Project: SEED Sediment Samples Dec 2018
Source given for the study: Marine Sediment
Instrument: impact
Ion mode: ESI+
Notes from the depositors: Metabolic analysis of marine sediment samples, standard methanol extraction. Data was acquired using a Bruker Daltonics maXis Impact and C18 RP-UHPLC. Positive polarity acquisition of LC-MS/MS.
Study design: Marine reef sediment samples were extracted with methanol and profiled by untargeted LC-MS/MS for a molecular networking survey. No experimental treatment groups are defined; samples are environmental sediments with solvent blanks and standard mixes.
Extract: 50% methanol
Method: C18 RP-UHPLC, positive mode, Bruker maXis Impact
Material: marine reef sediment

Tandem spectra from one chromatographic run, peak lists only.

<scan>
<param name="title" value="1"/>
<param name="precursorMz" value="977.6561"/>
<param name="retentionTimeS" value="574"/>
<mz>977.655 226.948 158.961 430.909 933.635 362.919 200.949 572.839 934.632 436.865 216.917 504.853 336.920 446.804 640.829 227.199 368.878 140.064</mz>
<I>100 8 5 4 4 3 2 2 2 1 1 1 1 1 1 1 1 1</I>
</scan>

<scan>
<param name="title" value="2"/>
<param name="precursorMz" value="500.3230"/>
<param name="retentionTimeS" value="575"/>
<mz>158.961 226.946 90.974 184.884 252.869 497.369 498.284 226.871 500.326 498.393 320.860 182.889</mz>
<I>100 93 55 35 21 7 7 6 6 5 5 5</I>
</scan>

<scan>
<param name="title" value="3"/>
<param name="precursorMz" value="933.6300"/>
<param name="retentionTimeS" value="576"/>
<mz>933.630</mz>
<I>100</I>
</scan>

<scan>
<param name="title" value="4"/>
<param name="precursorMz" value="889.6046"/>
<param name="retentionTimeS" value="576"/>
<mz>889.605</mz>
<I>100</I>
</scan>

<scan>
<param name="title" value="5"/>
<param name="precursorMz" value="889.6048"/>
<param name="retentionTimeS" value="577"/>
<mz>889.605</mz>
<I>100</I>
</scan>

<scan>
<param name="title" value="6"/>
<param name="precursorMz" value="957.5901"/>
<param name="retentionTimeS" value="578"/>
<mz>889.604 890.609 954.675 891.610 953.674 226.946 955.680 158.961 892.626 216.920</mz>
<I>100 49 14 14 14 7 5 4 3 3</I>
</scan>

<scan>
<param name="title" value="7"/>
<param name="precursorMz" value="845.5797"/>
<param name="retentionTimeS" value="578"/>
<mz>845.580 845.969</mz>
<I>100 1</I>
</scan>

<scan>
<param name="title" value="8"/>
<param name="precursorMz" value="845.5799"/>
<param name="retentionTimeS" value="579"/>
<mz>845.581 845.970 846.071</mz>
<I>100 1 1</I>
</scan>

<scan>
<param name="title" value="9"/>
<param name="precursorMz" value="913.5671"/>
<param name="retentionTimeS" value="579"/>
<mz>845.579 846.582 847.584 848.588 909.643 910.650</mz>
<I>100 47 14 3 3 3</I>
</scan>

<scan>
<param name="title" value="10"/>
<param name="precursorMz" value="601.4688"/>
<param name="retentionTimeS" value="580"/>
<mz>200.948 601.465 321.233 226.947 158.961 190.917 216.918 90.974 326.889 192.915 559.292 394.880</mz>
<I>100 60 21 18 18 14 10 10 9 7 5 5</I>
</scan>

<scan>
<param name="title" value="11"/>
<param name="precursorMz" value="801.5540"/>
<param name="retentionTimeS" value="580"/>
<mz>801.555</mz>
<I>100</I>
</scan>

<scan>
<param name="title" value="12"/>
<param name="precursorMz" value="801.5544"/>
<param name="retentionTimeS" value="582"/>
<mz>801.555 801.934</mz>
<I>100 1</I>
</scan>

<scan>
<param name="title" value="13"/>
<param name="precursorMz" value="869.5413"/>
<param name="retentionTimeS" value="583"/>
<mz>801.554 802.558 226.946 803.562 158.960 200.948 336.923 865.623 362.917 394.879 218.915 430.908 216.919 530.761 462.863 294.931</mz>
<I>100 47 20 15 10 8 5 5 4 3 2 2 2 2 2 2</I>
</scan>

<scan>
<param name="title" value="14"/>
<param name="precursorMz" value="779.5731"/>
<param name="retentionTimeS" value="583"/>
<mz>227.196 200.948 226.945 228.200 336.921 158.961 378.911 777.566 368.878 743.980 90.973 216.924 404.904 310.922 320.856 743.479 242.932 232.908</mz>
<I>100 50 33 20 17 13 11 10 10 10 8 7 7 6 6 5 5 5</I>
</scan>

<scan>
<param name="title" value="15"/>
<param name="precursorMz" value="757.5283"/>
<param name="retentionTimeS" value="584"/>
<mz>757.529 757.896</mz>
<I>100 1</I>
</scan>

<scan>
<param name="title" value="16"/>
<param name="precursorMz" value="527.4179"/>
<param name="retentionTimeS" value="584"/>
<mz>527.416 200.946 184.885 252.871 525.273 158.960 190.919 320.849 226.945 90.974</mz>
<I>100 21 18 12 11 10 7 5 5 4</I>
</scan>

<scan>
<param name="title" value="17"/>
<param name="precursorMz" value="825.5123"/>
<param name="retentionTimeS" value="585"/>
<mz>757.528 758.531 759.535 226.946 216.919 158.962 760.539</mz>
<I>100 48 11 9 3 3 2</I>
</scan>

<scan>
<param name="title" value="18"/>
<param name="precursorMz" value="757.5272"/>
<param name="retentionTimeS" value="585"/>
<mz>757.527</mz>
<I>100</I>
</scan>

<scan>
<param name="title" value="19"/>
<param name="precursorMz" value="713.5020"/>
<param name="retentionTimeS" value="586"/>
<mz>713.502</mz>
<I>100</I>
</scan>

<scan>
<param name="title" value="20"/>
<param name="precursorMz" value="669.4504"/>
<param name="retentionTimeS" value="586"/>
<mz>669.450 200.947 226.947 158.961 311.285 90.975 216.918 190.919 326.889 336.927 128.949 667.393</mz>
<I>100 22 21 11 4 4 4 4 3 3 2 2</I>
</scan>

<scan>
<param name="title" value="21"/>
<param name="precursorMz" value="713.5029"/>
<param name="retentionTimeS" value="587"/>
<mz>713.503</mz>
<I>100</I>
</scan>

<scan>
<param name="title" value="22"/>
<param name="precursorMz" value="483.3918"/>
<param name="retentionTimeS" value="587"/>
<mz>483.392 481.249 158.960 90.974 216.919</mz>
<I>100 20 8 7 5</I>
</scan>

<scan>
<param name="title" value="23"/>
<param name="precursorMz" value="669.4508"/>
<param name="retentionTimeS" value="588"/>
<mz>200.947 226.947 158.961 90.975 216.916 326.895 311.286 190.918 667.395 362.916 310.923 174.948 264.921</mz>
<I>100 70 42 27 18 16 13 12 10 10 7 7 7</I>
</scan>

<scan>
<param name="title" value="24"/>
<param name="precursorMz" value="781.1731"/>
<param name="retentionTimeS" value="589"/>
<mz>781.170 200.947 226.947 158.958 378.910 216.919 174.948 713.512 310.923 370.876 218.910 779.496 80.945 714.506 336.920 90.972 778.519 294.936</mz>
<I>100 7 5 3 3 2 2 2 2 2 1 1 1 1 1 1 1 1</I>
</scan>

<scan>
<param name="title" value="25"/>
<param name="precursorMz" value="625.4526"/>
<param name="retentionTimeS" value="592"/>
<mz>625.452 622.015 623.018 539.994 226.946 216.918 477.980 558.005 158.961 540.998 455.976 393.961 475.980</mz>
<I>100 25 7 3 1 1 1 1 1 1 1 1 1</I>
</scan>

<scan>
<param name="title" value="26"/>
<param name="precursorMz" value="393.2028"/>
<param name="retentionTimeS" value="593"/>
<mz>393.201 90.976 342.712 158.959 149.020</mz>
<I>100 9 4 4 3</I>
</scan>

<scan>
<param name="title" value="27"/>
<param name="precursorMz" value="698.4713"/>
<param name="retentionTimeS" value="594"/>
<mz>698.472 226.947 158.961 362.918 200.945 90.976 218.916 362.844 294.857 354.887 294.931 430.907 326.897 227.949 226.862 232.907 695.783 228.961</mz>
<I>100 41 18 6 5 4 3 3 3 3 3 2 2 2 2 2 2 2</I>
</scan>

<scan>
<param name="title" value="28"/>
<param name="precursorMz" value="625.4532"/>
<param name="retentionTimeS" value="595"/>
<mz>622.016 625.453 623.018 539.993 226.946 558.005 216.918 158.959 477.980 475.984 393.963 90.974 413.967 540.996 455.976</mz>
<I>100 45 27 15 10 6 5 5 4 3 3 3 2 2 2</I>
</scan>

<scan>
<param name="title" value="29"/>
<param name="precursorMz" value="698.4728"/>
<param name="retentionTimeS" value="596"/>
<mz>698.471 226.946 200.947 158.958 362.917 218.915 294.933 216.915 336.920 90.974 190.920 430.909 232.905 362.852 420.896 354.885 559.501 436.864</mz>
<I>100 51 13 12 8 5 3 3 3 2 2 2 2 2 2 2 2 2</I>
</scan>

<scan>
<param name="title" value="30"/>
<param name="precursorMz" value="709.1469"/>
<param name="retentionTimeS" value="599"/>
<mz>200.947 709.148 226.948 707.432 707.155 336.920 216.919 90.975 158.959 174.950 368.882 310.924 300.891 310.837 242.935 184.885 252.870</mz>
<I>100 72 35 26 25 23 17 17 12 11 9 9 6 6 5 5 5</I>
</scan>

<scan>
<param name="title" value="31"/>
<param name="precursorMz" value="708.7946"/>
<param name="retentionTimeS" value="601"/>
<mz>200.947 226.948 707.153 336.921 158.960 310.920 218.912 232.907 216.921 378.807 174.950 90.976 582.864 706.121 394.881 672.446 705.503 378.908</mz>
<I>100 27 24 18 15 13 7 7 7 7 6 6 5 5 5 5 5 5</I>
</scan>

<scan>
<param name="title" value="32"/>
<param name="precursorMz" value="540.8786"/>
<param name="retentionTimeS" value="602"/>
<mz>200.947 311.289 256.259 284.290 283.258 538.407 158.962 226.946 336.918 64.977 184.885 537.401</mz>
<I>100 25 19 11 10 7 5 5 4 3 2 2</I>
</scan>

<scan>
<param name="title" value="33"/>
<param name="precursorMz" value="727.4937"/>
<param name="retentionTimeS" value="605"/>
<mz>727.493 226.946 216.919 158.961 685.421 200.945 320.858 388.843 352.892 90.974 252.869 686.428 218.913 326.891 362.915 456.828 318.866 284.909</mz>
<I>100 31 14 12 10 9 9 6 5 4 4 3 3 3 3 3 3 2</I>
</scan>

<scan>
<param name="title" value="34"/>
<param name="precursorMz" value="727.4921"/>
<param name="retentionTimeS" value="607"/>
<mz>727.492 226.945 216.917 320.858 158.960 685.419 200.948 218.916 352.890 388.844 252.870 456.829 253.874 284.897 326.889 404.901 227.940 336.921</mz>
<I>100 27 18 14 13 12 7 5 5 5 4 4 3 3 3 3 2 2</I>
</scan>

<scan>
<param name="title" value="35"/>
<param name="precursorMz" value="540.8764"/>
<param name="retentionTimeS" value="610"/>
<mz>200.948 256.258 311.287 284.290 283.257 226.945 538.336 257.262 282.278 158.960 336.921 184.885 132.983 285.290 252.868 64.978 216.917 201.949</mz>
<I>100 32 20 11 9 9 7 6 5 4 4 4 4 4 3 3 3 3</I>
</scan>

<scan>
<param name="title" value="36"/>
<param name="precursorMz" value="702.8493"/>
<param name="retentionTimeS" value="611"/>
<mz>226.946 158.960 362.921 200.948 90.974 430.906 216.919 294.933 699.464 699.951 699.368</mz>
<I>100 27 12 6 5 5 4 4 3 2 2</I>
</scan>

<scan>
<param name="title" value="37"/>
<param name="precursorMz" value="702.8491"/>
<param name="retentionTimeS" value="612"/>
<mz>226.947 158.960 362.918 90.974 200.946 174.947 430.907 216.919 227.950 228.949 336.912 363.918 294.928 310.920</mz>
<I>100 23 17 8 7 5 4 4 4 3 2 2 2 2</I>
</scan>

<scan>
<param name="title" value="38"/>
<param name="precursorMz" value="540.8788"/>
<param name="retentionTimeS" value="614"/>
<mz>200.948 256.257 311.287 64.976 336.917 283.258 284.289 312.290 216.917 257.259 90.974 252.869 539.250 184.883 208.885 226.946 538.237 201.954</mz>
<I>100 14 11 7 6 6 5 4 4 3 3 3 3 3 3 3 3 2</I>
</scan>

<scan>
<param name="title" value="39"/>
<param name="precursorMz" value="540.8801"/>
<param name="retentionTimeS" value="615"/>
<mz>200.948 256.259 311.289 64.978 226.946 158.961 336.921 284.289 282.274 283.258 90.973 312.294 201.952 313.296 226.872 257.261 218.917 538.327</mz>
<I>100 21 18 11 7 6 6 5 5 5 4 4 3 3 3 3 3 2</I>
</scan>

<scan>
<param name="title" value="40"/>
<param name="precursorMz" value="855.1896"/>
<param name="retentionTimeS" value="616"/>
<mz>855.191 226.946 310.920 158.961 378.907 216.918 200.948 446.887 514.879 362.918 853.565 174.947 294.934 90.974 352.891 582.860 242.933 420.874</mz>
<I>100 79 32 28 26 23 21 16 16 15 13 12 11 11 10 10 9 8</I>
</scan>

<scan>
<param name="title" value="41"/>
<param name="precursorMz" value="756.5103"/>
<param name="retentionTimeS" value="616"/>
<mz>756.513 226.946 216.918 158.960 352.889 362.917 200.947 420.879 90.975 218.916 336.922 227.954 294.931 284.903 598.831 446.900 310.921 174.952</mz>
<I>100 98 39 29 21 13 13 12 9 8 7 5 5 4 3 3 3 3</I>
</scan>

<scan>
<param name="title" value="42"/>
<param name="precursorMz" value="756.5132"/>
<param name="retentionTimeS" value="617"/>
<mz>756.513 226.946 216.918 158.960 352.890 420.877 200.948 362.919 218.914 294.934 336.922 90.975 354.885 394.873 284.907 430.912 222.882 268.932</mz>
<I>100 66 35 21 15 13 12 9 9 6 4 4 4 3 3 2 2 2</I>
</scan>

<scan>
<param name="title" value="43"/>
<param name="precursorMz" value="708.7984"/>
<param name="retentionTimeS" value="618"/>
<mz>200.947 226.947 336.920 707.147 216.919 310.925 232.903 158.960 174.947 90.973 378.906 206.888 300.891 368.882 201.949 242.930 218.915 252.873</mz>
<I>100 46 25 23 20 12 12 11 9 9 9 7 7 7 5 5 5 5</I>
</scan>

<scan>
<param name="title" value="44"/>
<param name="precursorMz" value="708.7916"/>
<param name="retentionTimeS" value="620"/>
<mz>200.948 226.948 707.154 336.920 216.919 158.959 310.919 300.887 90.975 232.911 174.950 368.888 378.903 337.923 218.915</mz>
<I>100 23 17 12 12 10 8 7 7 6 5 5 5 5 5</I>
</scan>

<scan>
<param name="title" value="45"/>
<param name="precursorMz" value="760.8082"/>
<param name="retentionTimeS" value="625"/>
<mz>226.947 216.919 352.890 158.959 362.918 218.915 420.879 354.891 200.949 90.974 422.872 757.518 294.934 227.950 430.904 488.861 556.863 421.882</mz>
<I>100 42 20 17 16 15 14 8 7 7 7 7 6 5 3 3 3 2</I>
</scan>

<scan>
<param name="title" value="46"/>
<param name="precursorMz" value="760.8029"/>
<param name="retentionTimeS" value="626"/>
<mz>226.947 216.918 158.961 352.889 218.915 420.876 354.887 200.948 90.975 362.917 422.872 294.933 430.904 80.946 286.900 488.870 284.905 227.948</mz>
<I>100 40 27 21 16 14 10 9 9 9 7 6 6 4 3 3 3 3</I>
</scan>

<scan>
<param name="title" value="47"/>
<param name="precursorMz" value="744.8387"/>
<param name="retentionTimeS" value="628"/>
<mz>200.947 336.923 226.948 216.918 158.961 404.908 218.917 472.892 90.974 402.813 206.887 742.481 530.853 410.847 64.976</mz>
<I>100 40 35 24 12 11 9 7 6 6 5 4 4 3 3</I>
</scan>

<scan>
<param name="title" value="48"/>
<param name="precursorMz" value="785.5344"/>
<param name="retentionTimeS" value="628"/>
<mz>785.536 226.947 158.961 378.907 310.925 200.948 216.918 783.171 336.924 174.948 420.875 404.906 90.975 446.892 362.920 514.881 218.914 242.930</mz>
<I>100 48 21 18 18 18 17 16 9 9 7 6 5 5 5 4 4 4</I>
</scan>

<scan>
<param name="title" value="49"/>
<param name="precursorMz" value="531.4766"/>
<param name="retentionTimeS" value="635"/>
<mz>531.477 200.948 158.960 90.975 226.947 190.918 64.976 204.983 218.916 529.366 192.911 528.366</mz>
<I>100 27 17 16 14 4 3 2 2 2 2 2</I>
</scan>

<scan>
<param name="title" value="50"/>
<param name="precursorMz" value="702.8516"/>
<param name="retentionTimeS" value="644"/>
<mz>226.948 158.961 362.918 200.949 294.935 227.949 430.903 90.974 216.916 336.920</mz>
<I>100 28 13 6 6 5 4 4 3 2</I>
</scan>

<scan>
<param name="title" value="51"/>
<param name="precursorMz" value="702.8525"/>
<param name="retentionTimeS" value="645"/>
<mz>226.947 158.960 362.920 90.975 227.954 294.934 200.947</mz>
<I>100 21 12 6 3 3 3</I>
</scan>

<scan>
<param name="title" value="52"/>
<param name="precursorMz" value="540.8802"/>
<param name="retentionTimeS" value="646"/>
<mz>200.948 256.260 311.288 284.290 218.919 216.919 64.976 158.959 538.335 336.923 226.949 202.953 90.975 312.295 282.274 283.255 538.239 208.887</mz>
<I>100 20 11 10 7 6 6 5 5 4 4 4 3 3 3 3 3 3</I>
</scan>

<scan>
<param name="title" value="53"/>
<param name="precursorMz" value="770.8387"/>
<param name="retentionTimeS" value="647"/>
<mz>226.947 362.919 158.961 430.905 200.949 90.974 294.935 216.919 498.892 227.952 363.921 174.949</mz>
<I>100 23 19 11 10 8 7 6 5 3 2 2</I>
</scan>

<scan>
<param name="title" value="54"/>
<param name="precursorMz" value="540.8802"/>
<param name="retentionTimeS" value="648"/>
<mz>200.949 158.962 311.289 256.258 64.976 336.921 282.273 90.973 283.260 216.918 284.288 208.889 201.952 275.264 226.944</mz>
<I>100 15 10 9 8 7 6 6 6 5 3 3 3 3 2</I>
</scan>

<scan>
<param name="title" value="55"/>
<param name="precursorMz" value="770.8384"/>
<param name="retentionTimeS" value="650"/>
<mz>226.947 362.919 158.961 430.906 294.933 200.949 216.917 90.975 227.950 336.920</mz>
<I>100 19 19 10 8 5 4 4 3 2</I>
</scan>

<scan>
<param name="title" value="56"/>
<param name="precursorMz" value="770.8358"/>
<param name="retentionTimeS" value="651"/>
<mz>226.947 158.961 362.920 430.904 90.975 200.948 294.932 216.922 227.948 336.924</mz>
<I>100 22 19 11 7 6 5 5 4 2</I>
</scan>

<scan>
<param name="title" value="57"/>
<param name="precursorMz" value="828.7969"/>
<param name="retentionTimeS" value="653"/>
<mz>226.947 216.918 420.876 352.890 362.919 158.961 430.904 218.916 90.975 354.891 422.872 294.936 490.860 488.862 200.948 404.907 498.885 353.900</mz>
<I>100 38 26 23 21 21 14 11 11 11 10 8 8 7 6 4 4 3</I>
</scan>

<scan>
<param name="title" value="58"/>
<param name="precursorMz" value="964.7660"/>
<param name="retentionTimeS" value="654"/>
<mz>226.948 420.880 216.919 362.921 352.893 488.865 158.961 430.905 294.934 556.850 200.949 422.875 624.837 472.889 498.894 692.824 90.975 218.915</mz>
<I>100 40 36 28 24 22 21 21 15 14 13 13 11 8 7 7 7 6</I>
</scan>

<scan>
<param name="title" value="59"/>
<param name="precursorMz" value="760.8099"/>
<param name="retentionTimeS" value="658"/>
<mz>226.948 216.918 101.069 352.891 158.960 362.921 218.916 420.880 90.976 354.889 294.934 430.907 200.949 422.869 227.951 488.858 758.014 228.957</mz>
<I>100 47 38 29 26 18 17 15 9 8 7 7 5 5 3 3 3 2</I>
</scan>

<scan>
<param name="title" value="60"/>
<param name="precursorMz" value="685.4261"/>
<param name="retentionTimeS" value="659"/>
<mz>685.426 216.919 226.949</mz>
<I>100 1 1</I>
</scan>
